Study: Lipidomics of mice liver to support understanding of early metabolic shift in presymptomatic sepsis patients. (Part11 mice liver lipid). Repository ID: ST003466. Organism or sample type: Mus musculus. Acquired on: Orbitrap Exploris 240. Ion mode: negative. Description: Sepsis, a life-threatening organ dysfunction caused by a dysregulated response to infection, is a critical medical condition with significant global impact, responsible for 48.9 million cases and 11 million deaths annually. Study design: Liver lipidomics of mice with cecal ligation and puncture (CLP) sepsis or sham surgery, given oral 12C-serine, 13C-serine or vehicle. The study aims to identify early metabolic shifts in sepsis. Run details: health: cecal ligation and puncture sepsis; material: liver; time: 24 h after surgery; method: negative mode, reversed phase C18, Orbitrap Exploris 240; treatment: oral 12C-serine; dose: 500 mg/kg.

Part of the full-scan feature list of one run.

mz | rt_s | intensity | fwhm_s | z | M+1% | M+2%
715.427 | 490 | 1.1e5 | 9 | - | - | -
928.426 | 490 | 1.1e5 | 11 | - | - | -
897.480 | 490 | 8.4e4 | 13 | - | - | -
863.443 | 490 | 8.2e4 | 9 | - | - | -
904.425 | 490 | 7.9e4 | 11 | - | - | -
923.581 | 490 | 6.6e4 | 7 | - | - | -
856.435 | 490 | 6.6e4 | 12 | - | - | -
870.432 | 490 | 5.6e4 | 7 | - | - | -
790.146 | 490 | 5.5e4 | 5 | - | - | -
859.434 | 491 | 1.8e5 | 9 | - | - | -
860.439 | 491 | 1.7e5 | 9 | 1 | 48 | -
297.153 | 491 | 1.2e5 | 51 | - | - | -
901.441 | 491 | 1.1e5 | 8 | - | - | -
905.433 | 491 | 1.1e5 | 5 | - | - | -
973.422 | 491 | 1.0e5 | 11 | - | - | -
514.164 | 491 | 7.4e4 | 37 | - | - | -
1041.413 | 491 | 5.0e4 | 14 | - | - | -
810.566 | 492 | 2.0e5 | 9 | - | - | -
1498.086 | 492 | 1.5e5 | 7 | 1 | 105 | -
774.465 | 492 | 1.5e5 | 9 | 1 | 31 | -
902.427 | 492 | 1.4e5 | 12 | - | - | -
845.564 | 492 | 1.1e5 | 13 | - | - | -
835.459 | 492 | 1.1e5 | 10 | - | - | -
840.453 | 492 | 1.1e5 | 11 | - | - | -
992.403 | 492 | 5.4e4 | 9 | - | - | -
1089.494 | 492 | 5.4e4 | 7 | - | - | -
799.481 | 492 | 2.4e5 | 10 | - | - | -
788.523 | 492 | 2.3e5 | 10 | 1 | 52 | -
1042.411 | 492 | 1.6e5 | 12 | 1 | 53 | -
777.502 | 492 | 1.4e5 | 8 | 1 | 55 | -
880.539 | 492 | 1.3e5 | 11 | 1 | 53 | -
996.414 | 492 | 7.7e4 | 9 | - | - | -
958.450 | 492 | 7.6e4 | 19 | - | - | -
930.431 | 492 | 7.6e4 | 13 | 1 | 49 | -
1110.400 | 492 | 7.5e4 | 13 | - | - | -
842.454 | 492 | 6.8e4 | 9 | - | - | -
990.559 | 492 | 5.6e4 | 24 | - | - | -
964.400 | 492 | 5.6e4 | 9 | - | - | -
974.423 | 493 | 2.7e5 | 10 | 1 | 57 | 18
914.458 | 493 | 1.7e5 | 11 | - | - | -
866.455 | 493 | 1.4e5 | 10 | 1 | 59 | -
1048.428 | 493 | 1.1e5 | 15 | 1 | 47 | -
886.534 | 493 | 1.1e5 | 11 | - | - | -
918.407 | 493 | 8.9e4 | 11 | 1 | 81 | -
1006.440 | 493 | 8.0e4 | 9 | - | - | -
890.534 | 493 | 7.5e4 | 7 | - | - | -
868.432 | 493 | 7.1e4 | 5 | 1 | 44 | -
942.555 | 493 | 7.0e4 | 14 | 1 | 75 | -
986.460 | 493 | 5.6e4 | 15 | - | - | -
935.451 | 493 | 5.0e4 | 6 | - | - | -
980.440 | 494 | 2.7e5 | 12 | 1 | 57 | -
834.451 | 494 | 2.2e5 | 9 | - | - | -
918.470 | 494 | 2.0e5 | 11 | 1 | 52 | -
811.569 | 494 | 1.2e5 | 9 | - | - | -
862.440 | 494 | 1.1e5 | 10 | - | - | -
896.426 | 494 | 1.1e5 | 9 | - | - | -
903.431 | 494 | 7.4e4 | 10 | - | - | -
814.433 | 494 | 6.1e4 | 11 | - | - | -
948.510 | 494 | 6.0e4 | 9 | - | - | -
982.533 | 494 | 5.5e4 | 5 | - | - | -
898.478 | 494 | 5.5e4 | 6 | - | - | -
312.172 | 494 | 5.5e4 | 43 | - | - | -
1463.032 | 494 | 5.4e4 | 5 | - | - | -
832.588 | 494 | 5.1e4 | 11 | - | - | -
818.546 | 494 | 2.6e5 | 10 | 1 | 45 | 43
1026.521 | 494 | 2.0e5 | 11 | 1 | 58 | -
944.468 | 494 | 1.1e5 | 11 | 1 | 40 | -
912.538 | 494 | 1.0e5 | 12 | 1 | 60 | -
970.416 | 494 | 8.3e4 | 13 | 1 | 58 | 27
667.141 | 494 | 6.7e4 | 7 | - | - | -
507.294 | 494 | 6.2e4 | 22 | - | - | -
841.457 | 494 | 5.8e4 | 12 | - | - | -
846.568 | 494 | 5.6e4 | 11 | - | - | -
1094.508 | 495 | 9.6e4 | 9 | 1 | 46 | -
1116.417 | 495 | 5.2e4 | 7 | - | - | -
964.549 | 496 | 1.6e5 | 11 | 1 | 66 | 24
814.501 | 496 | 1.2e5 | 9 | 1 | 51 | -
636.278 | 496 | 8.6e4 | 9 | 1 | 35 | -
1156.477 | 496 | 5.4e4 | 9 | 1 | 60 | -
960.539 | 496 | 6.8e4 | 11 | - | - | -
310.905 | 497 | 6.6e4 | 22 | - | - | -
263.889 | 498 | 1.0e5 | 10 | - | - | -
1456.036 | 498 | 6.7e4 | 9 | 1 | 84 | 38
559.469 | 498 | 5.8e4 | 10 | - | - | -
899.565 | 500 | 2.7e5 | 9 | 1 | 56 | 20
636.482 | 500 | 2.4e5 | 10 | 1 | 43 | 10
274.960 | 500 | 9.4e4 | 68 | - | - | -
560.463 | 500 | 6.3e4 | 7 | 1 | 32 | -
558.466 | 500 | 1.5e5 | 9 | - | - | -
585.485 | 500 | 1.1e5 | 8 | 1 | 43 | -
303.939 | 502 | 5.5e4 | 9 | - | - | -
308.908 | 502 | 1.0e5 | 75 | - | - | -
887.567 | 502 | 8.6e4 | 9 | - | - | -
836.541 | 503 | 8.6e4 | 10 | - | - | -
223.840 | 503 | 7.4e4 | 43 | - | - | -
260.932 | 503 | 7.0e4 | 41 | - | - | -
502.137 | 504 | 2.5e5 | 21 | 1 | 26 | 61
229.874 | 504 | 1.9e5 | 22 | - | - | -
748.309 | 504 | 1.1e5 | 9 | 1 | 48 | 96
885.451 | 504 | 1.0e5 | 11 | - | - | -
212.911 | 504 | 9.4e4 | 13 | - | - | -
999.437 | 504 | 8.9e4 | 11 | - | - | -
318.937 | 504 | 7.2e4 | 20 | - | - | -
626.252 | 504 | 6.7e4 | 22 | - | - | -
241.946 | 504 | 6.4e4 | 3 | - | - | -
365.884 | 504 | 6.4e4 | 33 | - | - | -
252.927 | 504 | 6.3e4 | 9 | - | - | -
227.894 | 504 | 5.9e4 | 22 | - | - | -
758.337 | 504 | 7.2e4 | 7 | 1 | 53 | 70
858.526 | 504 | 6.9e4 | 11 | 1 | 70 | -
931.447 | 504 | 6.8e4 | 10 | - | - | -
927.456 | 504 | 6.6e4 | 9 | - | - | -
1061.407 | 504 | 5.6e4 | 4 | 1 | 64 | -
1038.470 | 504 | 5.5e4 | 10 | - | - | -
812.544 | 505 | 2.4e5 | 9 | 1 | 61 | 14
944.485 | 505 | 2.0e5 | 11 | 1 | 53 | -
306.937 | 505 | 1.8e5 | 44 | - | - | -
749.442 | 505 | 1.5e5 | 7 | 1 | 41 | -
908.563 | 505 | 1.1e5 | 8 | - | - | -
744.534 | 505 | 1.0e5 | 11 | - | - | -
878.504 | 505 | 9.7e4 | 13 | 1 | 30 | -
677.480 | 505 | 8.0e4 | 8 | - | - | -
1075.447 | 505 | 7.0e4 | 12 | 1 | 51 | -
906.478 | 505 | 7.0e4 | 9 | 1 | 49 | -
984.548 | 505 | 6.7e4 | 14 | - | - | -
1012.410 | 505 | 6.4e4 | 11 | 1 | 102 | 48
800.481 | 506 | 1.7e5 | 11 | 1 | 42 | -
1001.443 | 506 | 1.4e5 | 10 | 1 | 48 | 22
952.482 | 506 | 1.1e5 | 7 | 1 | 43 | -
955.451 | 506 | 1.0e5 | 11 | - | - | -
844.511 | 506 | 9.5e4 | 9 | 1 | 54 | -
803.518 | 506 | 9.3e4 | 11 | 1 | 42 | -
1052.448 | 506 | 6.6e4 | 9 | - | - | -
923.582 | 506 | 5.9e4 | 15 | - | - | -
961.466 | 506 | 5.3e4 | 11 | - | - | -
824.484 | 506 | 2.6e5 | 10 | 1 | 76 | -
860.467 | 506 | 2.3e5 | 11 | 1 | 51 | -
874.504 | 506 | 2.0e5 | 9 | 1 | 59 | -
892.472 | 506 | 1.6e5 | 10 | - | - | -
944.422 | 506 | 1.1e5 | 10 | - | - | -
922.442 | 506 | 8.9e4 | 10 | 1 | 50 | -
741.596 | 506 | 7.8e4 | 6 | - | - | -
741.439 | 506 | 7.7e4 | 10 | - | - | -
984.461 | 506 | 7.7e4 | 11 | 1 | 71 | -
934.457 | 506 | 7.1e4 | 10 | - | - | -
884.563 | 506 | 6.4e4 | 12 | 1 | 76 | -
995.441 | 506 | 6.0e4 | 8 | - | - | -
942.486 | 506 | 5.4e4 | 11 | - | - | -
854.509 | 507 | 2.1e5 | 10 | 1 | 62 | 33
886.455 | 507 | 1.3e5 | 10 | 1 | 67 | 74
940.473 | 507 | 1.2e5 | 11 | 1 | 30 | -
1074.443 | 507 | 1.2e5 | 13 | - | - | -
745.467 | 507 | 8.9e4 | 9 | - | - | -
300.013 | 507 | 8.1e4 | 8 | - | - | -
1198.383 | 507 | 6.6e4 | 13 | - | - | -
1000.439 | 507 | 2.4e5 | 12 | - | - | -
928.438 | 507 | 1.4e5 | 13 | 1 | 75 | -
922.492 | 507 | 1.4e5 | 12 | 1 | 64 | -
954.440 | 507 | 1.3e5 | 9 | - | - | -
1136.414 | 507 | 1.2e5 | 13 | 1 | 57 | -
792.543 | 507 | 9.7e4 | 8 | - | - | -
970.482 | 507 | 9.5e4 | 10 | - | - | -
960.456 | 507 | 8.1e4 | 11 | - | - | -
1022.429 | 507 | 8.0e4 | 12 | - | - | -
882.451 | 507 | 7.7e4 | 11 | 1 | 75 | -
1058.400 | 507 | 7.2e4 | 12 | 1 | 54 | -
348.984 | 507 | 7.2e4 | 22 | - | - | -
990.478 | 507 | 7.0e4 | 8 | 1 | 54 | -
851.627 | 507 | 6.9e4 | 10 | - | - | -
909.565 | 507 | 6.0e4 | 7 | - | - | -
1084.400 | 507 | 6.0e4 | 9 | - | - | -
1204.401 | 507 | 5.9e4 | 15 | - | - | -
956.447 | 508 | 9.5e4 | 8 | 1 | 38 | -
893.480 | 508 | 8.3e4 | 11 | - | - | -
945.428 | 508 | 6.5e4 | 12 | - | - | -
1130.397 | 508 | 6.2e4 | 11 | - | - | -
990.411 | 508 | 5.5e4 | 10 | - | - | -
1142.432 | 508 | 5.5e4 | 14 | 1 | 53 | -
1068.426 | 509 | 1.9e5 | 12 | 1 | 58 | -
996.431 | 509 | 9.1e4 | 13 | 1 | 68 | -
543.224 | 509 | 8.6e4 | 20 | - | - | -
868.467 | 509 | 6.7e4 | 14 | - | - | -
1090.416 | 509 | 5.9e4 | 8 | - | - | -
1023.437 | 509 | 6.3e4 | 13 | - | - | -
492.109 | 511 | 1.6e5 | 24 | 1 | 27 | 90
255.822 | 513 | 1.5e5 | 31 | - | - | -
866.590 | 513 | 8.4e4 | 12 | 1 | 56 | -
265.850 | 513 | 5.2e4 | 44 | - | - | -
356.923 | 513 | 5.1e4 | 54 | - | - | -
257.819 | 514 | 1.4e5 | 43 | - | - | -
299.866 | 514 | 5.4e4 | 33 | - | - | -
368.889 | 514 | 5.3e4 | 31 | - | - | -
300.902 | 515 | 5.2e4 | 28 | - | - | -
638.834 | 515 | 7.9e4 | 27 | - | - | -
446.906 | 518 | 6.1e4 | 31 | - | - | -
440.889 | 519 | 2.3e5 | 54 | - | - | -
310.931 | 519 | 1.8e5 | 31 | - | - | -
294.885 | 519 | 1.1e5 | 56 | - | - | -
748.528 | 519 | 5.2e4 | 9 | - | - | -
894.481 | 520 | 1.4e5 | 13 | 1 | 50 | -
248.900 | 520 | 1.1e5 | 58 | - | - | -
576.863 | 520 | 7.5e4 | 29 | - | - | -
900.496 | 520 | 7.2e4 | 12 | 1 | 56 | -
878.591 | 521 | 1.8e5 | 11 | 1 | 54 | -
378.918 | 521 | 1.4e5 | 31 | - | - | -
962.468 | 521 | 9.7e4 | 11 | 1 | 56 | 28
232.915 | 521 | 6.1e4 | 31 | - | - | -
316.887 | 521 | 5.2e4 | 29 | - | - | -
832.510 | 522 | 2.3e5 | 13 | 1 | 46 | -
752.523 | 522 | 1.7e5 | 10 | 1 | 49 | 17
502.859 | 522 | 1.2e5 | 38 | - | - | -
570.847 | 522 | 1.2e5 | 31 | - | - | -
434.872 | 522 | 1.0e5 | 47 | - | - | -
259.816 | 522 | 5.7e4 | 31 | - | - | -
321.904 | 522 | 8.3e4 | 54 | 1 | 20 | -
709.551 | 524 | 1.0e5 | 8 | 1 | 37 | -
220.814 | 526 | 8.0e4 | 25 | - | - | -
218.817 | 526 | 6.7e4 | 27 | - | - | -
508.876 | 526 | 1.3e5 | 32 | - | - | -
819.587 | 526 | 5.6e4 | 10 | - | - | -
378.858 | 526 | 5.1e4 | 27 | - | - | -
418.894 | 526 | 5.0e4 | 33 | - | - | -
884.562 | 527 | 2.0e5 | 10 | 1 | 49 | 18
806.546 | 527 | 6.2e4 | 9 | 1 | 46 | -
768.545 | 527 | 5.5e4 | 11 | - | - | -
913.581 | 528 | 8.9e4 | 9 | 1 | 49 | -
946.533 | 528 | 1.1e5 | 10 | 1 | 52 | 16
952.549 | 528 | 6.2e4 | 11 | - | - | -
818.583 | 529 | 2.2e5 | 11 | - | - | -
887.565 | 530 | 2.3e5 | 9 | 1 | 50 | 14
219.892 | 532 | 6.0e4 | 27 | - | - | -
230.843 | 532 | 5.1e4 | 23 | - | - | -
235.926 | 533 | 2.1e5 | 3 | - | - | -
774.325 | 533 | 2.0e5 | 7 | 1 | 45 | 100
229.920 | 533 | 1.8e5 | 29 | - | - | -
217.865 | 533 | 1.7e5 | 5 | - | - | -
261.892 | 533 | 1.6e5 | 37 | - | - | -
209.834 | 533 | 1.3e5 | 27 | - | - | -
231.918 | 533 | 1.1e5 | 5 | - | - | -
784.354 | 533 | 1.0e5 | 7 | 1 | 42 | 84
303.939 | 533 | 8.4e4 | 26 | - | - | -
313.968 | 533 | 8.2e4 | 7 | - | - | -
228.846 | 533 | 8.1e4 | 24 | - | - | -
242.898 | 533 | 8.0e4 | 23 | - | - | -
778.320 | 533 | 7.2e4 | 7 | 1 | 44 | -
221.889 | 533 | 6.6e4 | 27 | - | - | -
225.798 | 533 | 6.4e4 | 3 | - | - | -
297.869 | 533 | 6.1e4 | 31 | - | - | -
361.889 | 533 | 6.1e4 | 3 | - | - | -
842.591 | 534 | 1.7e5 | 14 | - | - | -
703.497 | 534 | 7.5e4 | 9 | 1 | 53 | -
790.500 | 535 | 2.7e5 | 9 | 1 | 40 | -
775.458 | 535 | 1.6e5 | 8 | 1 | 44 | 16
226.966 | 535 | 6.9e4 | 34 | - | - | -
780.471 | 535 | 5.6e4 | 9 | 1 | 42 | -
288.936 | 536 | 2.2e5 | 69 | - | - | -
852.470 | 536 | 1.7e5 | 9 | 1 | 50 | 14
858.486 | 536 | 7.8e4 | 9 | 1 | 52 | -
771.484 | 536 | 1.2e5 | 8 | 1 | 58 | -
305.917 | 536 | 5.1e4 | 48 | - | - | -
228.960 | 537 | 2.4e5 | 91 | - | - | -
295.043 | 537 | 5.6e4 | 46 | - | - | -
391.031 | 537 | 5.0e4 | 32 | - | - | -
920.457 | 538 | 1.1e5 | 9 | 1 | 59 | -
843.590 | 538 | 1.4e5 | 13 | 1 | 39 | -
777.603 | 538 | 1.0e5 | 8 | - | - | -
789.583 | 538 | 7.5e4 | 9 | - | - | -
300.013 | 538 | 7.2e4 | 14 | - | - | -
1005.540 | 538 | 5.6e4 | 13 | - | - | -
1066.512 | 539 | 1.2e5 | 11 | - | - | -
922.578 | 539 | 7.8e4 | 9 | - | - | -
1275.485 | 539 | 6.8e4 | 10 | - | - | -
895.582 | 539 | 1.9e5 | 9 | - | - | -
203.087 | 539 | 1.3e5 | 10 | - | - | -
856.599 | 539 | 8.7e4 | 11 | - | - | -
1092.508 | 539 | 7.1e4 | 11 | - | - | -
366.911 | 539 | 5.7e4 | 32 | - | - | -
417.207 | 539 | 5.4e4 | 12 | - | - | -
1068.508 | 539 | 5.4e4 | 10 | - | - | -
984.547 | 539 | 5.4e4 | 12 | - | - | -
939.552 | 539 | 5.2e4 | 10 | - | - | -
1196.465 | 539 | 5.2e4 | 12 | - | - | -
1268.465 | 539 | 5.0e4 | 9 | - | - | -
869.565 | 540 | 2.7e5 | 10 | 1 | 86 | 38
1138.508 | 540 | 1.6e5 | 10 | 1 | 56 | -
788.580 | 540 | 1.5e5 | 10 | - | - | -
1082.555 | 540 | 1.3e5 | 10 | 1 | 90 | -
1206.496 | 540 | 1.3e5 | 11 | - | - | -
993.575 | 540 | 9.9e4 | 10 | - | - | -
1012.571 | 540 | 8.8e4 | 10 | 1 | 50 | -
1026.525 | 540 | 8.2e4 | 11 | 1 | 53 | 62
1040.568 | 540 | 7.3e4 | 10 | - | - | -
522.195 | 540 | 7.2e4 | 5 | - | - | -
1024.523 | 540 | 6.7e4 | 10 | 1 | 97 | -
952.528 | 540 | 5.4e4 | 7 | - | - | -
1170.525 | 540 | 5.1e4 | 10 | - | - | -
1030.538 | 541 | 1.1e5 | 10 | - | - | -
1274.483 | 541 | 7.9e4 | 11 | - | - | -
1015.510 | 541 | 6.6e4 | 12 | 1 | 46 | -
241.946 | 541 | 5.9e4 | 6 | - | - | -
231.871 | 541 | 5.7e4 | 8 | - | - | -
227.894 | 541 | 5.3e4 | 8 | - | - | -
1098.525 | 541 | 5.2e4 | 11 | - | - | -
936.550 | 541 | 2.2e5 | 11 | 1 | 58 | 54
1144.525 | 541 | 1.9e5 | 11 | 1 | 74 | -
962.553 | 541 | 1.7e5 | 11 | 1 | 87 | -
491.359 | 541 | 1.7e5 | 13 | 1 | 46 | -
1004.537 | 541 | 9.1e4 | 10 | - | - | -
1069.515 | 541 | 7.4e4 | 8 | 1 | 63 | -
1137.503 | 541 | 7.1e4 | 10 | - | - | -
1060.560 | 541 | 6.4e4 | 12 | - | - | -
1082.490 | 541 | 6.0e4 | 12 | - | - | -
203.082 | 541 | 5.7e4 | 11 | - | - | -
930.554 | 542 | 2.7e5 | 10 | 1 | 60 | 22
998.524 | 542 | 1.5e5 | 10 | 1 | 66 | 46
992.571 | 542 | 1.3e5 | 11 | - | - | -
1207.499 | 542 | 9.7e4 | 9 | - | - | -
1212.514 | 542 | 7.7e4 | 12 | 1 | 69 | 36
1020.520 | 542 | 7.4e4 | 11 | 1 | 69 | 50
1134.498 | 542 | 6.8e4 | 12 | 1 | 73 | 67
1108.553 | 542 | 5.8e4 | 9 | - | - | -
1065.524 | 542 | 5.0e4 | 10 | - | - | -
1014.505 | 543 | 8.7e4 | 9 | - | - | -
1067.514 | 543 | 8.5e4 | 9 | - | - | -
1031.548 | 543 | 7.0e4 | 12 | 1 | 33 | -
348.984 | 543 | 6.7e4 | 45 | - | - | -
1093.520 | 543 | 6.4e4 | 9 | 1 | 91 | 48
882.480 | 543 | 1.1e5 | 9 | 1 | 44 | -
896.586 | 543 | 9.5e4 | 10 | - | - | -
994.572 | 543 | 5.8e4 | 9 | - | - | -
1146.531 | 543 | 5.5e4 | 10 | - | - | -
820.511 | 544 | 1.6e5 | 10 | 1 | 50 | -
728.523 | 544 | 1.4e5 | 11 | 1 | 53 | -
1160.498 | 544 | 6.5e4 | 11 | 1 | 95 | -
1006.536 | 544 | 6.2e4 | 10 | - | - | -
297.004 | 544 | 5.7e4 | 13 | - | - | -
888.497 | 544 | 5.3e4 | 10 | 1 | 47 | -
817.519 | 544 | 5.3e4 | 13 | - | - | -
1061.562 | 544 | 5.0e4 | 10 | - | - | -
950.469 | 546 | 6.2e4 | 9 | - | - | -
905.610 | 547 | 1.8e5 | 10 | - | - | -
781.569 | 547 | 1.1e5 | 9 | - | - | -
816.516 | 547 | 9.8e4 | 13 | - | - | -
834.525 | 547 | 9.2e4 | 10 | 1 | 42 | -
1106.463 | 547 | 5.2e4 | 11 | - | - | -
1038.477 | 547 | 5.7e4 | 11 | - | - | -
896.497 | 547 | 5.2e4 | 12 | 1 | 51 | -
908.517 | 549 | 2.2e5 | 11 | 1 | 51 | 16
914.535 | 549 | 1.4e5 | 9 | 1 | 48 | -
838.558 | 549 | 1.3e5 | 10 | 1 | 59 | 21
769.537 | 549 | 6.9e4 | 11 | - | - | -
770.530 | 549 | 5.2e4 | 10 | - | - | -
830.523 | 549 | 7.7e4 | 10 | - | - | -
906.611 | 549 | 6.6e4 | 8 | - | - | -
246.965 | 549 | 6.4e4 | 70 | - | - | -
862.521 | 549 | 5.2e4 | 11 | - | - | -
976.505 | 550 | 1.5e5 | 10 | 1 | 46 | 16
1044.494 | 550 | 7.2e4 | 10 | 1 | 58 | -
446.905 | 550 | 6.2e4 | 24 | - | - | -
300.902 | 550 | 5.3e4 | 18 | - | - | -
836.520 | 551 | 6.7e4 | 11 | 1 | 44 | -
218.817 | 551 | 6.5e4 | 13 | - | - | -
228.846 | 551 | 5.9e4 | 13 | - | - | -
814.596 | 553 | 6.9e4 | 11 | 1 | 55 | -
310.870 | 555 | 5.4e4 | 24 | - | - | -
372.901 | 556 | 1.8e5 | 68 | - | - | -
430.859 | 559 | 5.5e4 | 20 | - | - | -
324.942 | 559 | 5.1e4 | 42 | - | - | -
791.542 | 559 | 1.8e5 | 10 | 1 | 35 | -
774.543 | 560 | 9.6e4 | 12 | - | - | -
303.939 | 560 | 6.9e4 | 16 | - | - | -
1128.471 | 561 | 6.4e4 | 15 | - | - | -
856.595 | 561 | 5.7e4 | 10 | - | - | -
1138.498 | 562 | 1.3e5 | 19 | - | - | -
775.547 | 562 | 6.6e4 | 13 | - | - | -
1096.510 | 562 | 6.9e4 | 17 | - | - | -
1268.454 | 562 | 6.0e4 | 16 | - | - | -
1035.543 | 562 | 5.9e4 | 13 | - | - | -
823.570 | 562 | 5.1e4 | 16 | - | - | -
698.513 | 563 | 1.6e5 | 9 | 1 | 39 | -
211.949 | 563 | 9.8e4 | 9 | - | - | -
931.524 | 563 | 8.9e4 | 14 | - | - | -
947.508 | 563 | 8.5e4 | 17 | - | - | -
1025.517 | 563 | 6.2e4 | 16 | - | - | -
205.988 | 563 | 5.6e4 | 16 | - | - | -
1330.422 | 563 | 5.4e4 | 16 | - | - | -
804.655 | 564 | 2.0e5 | 12 | - | - | -
958.498 | 564 | 5.0e4 | 11 | - | - | -
858.537 | 564 | 9.5e4 | 14 | - | - | -
954.505 | 564 | 9.2e4 | 12 | 1 | 37 | -
203.074 | 564 | 9.2e4 | 7 | - | - | -
239.903 | 564 | 8.9e4 | 31 | - | - | -
258.952 | 564 | 7.1e4 | 24 | - | - | -
801.613 | 564 | 5.9e4 | 11 | - | - | -
1009.547 | 565 | 1.7e5 | 14 | 1 | 43 | 21
940.490 | 565 | 1.5e5 | 12 | 1 | 55 | -
1018.494 | 565 | 1.5e5 | 16 | - | - | -
995.501 | 565 | 1.3e5 | 12 | - | - | -
890.549 | 565 | 1.1e5 | 13 | - | - | -
842.591 | 565 | 1.0e5 | 12 | - | - | -
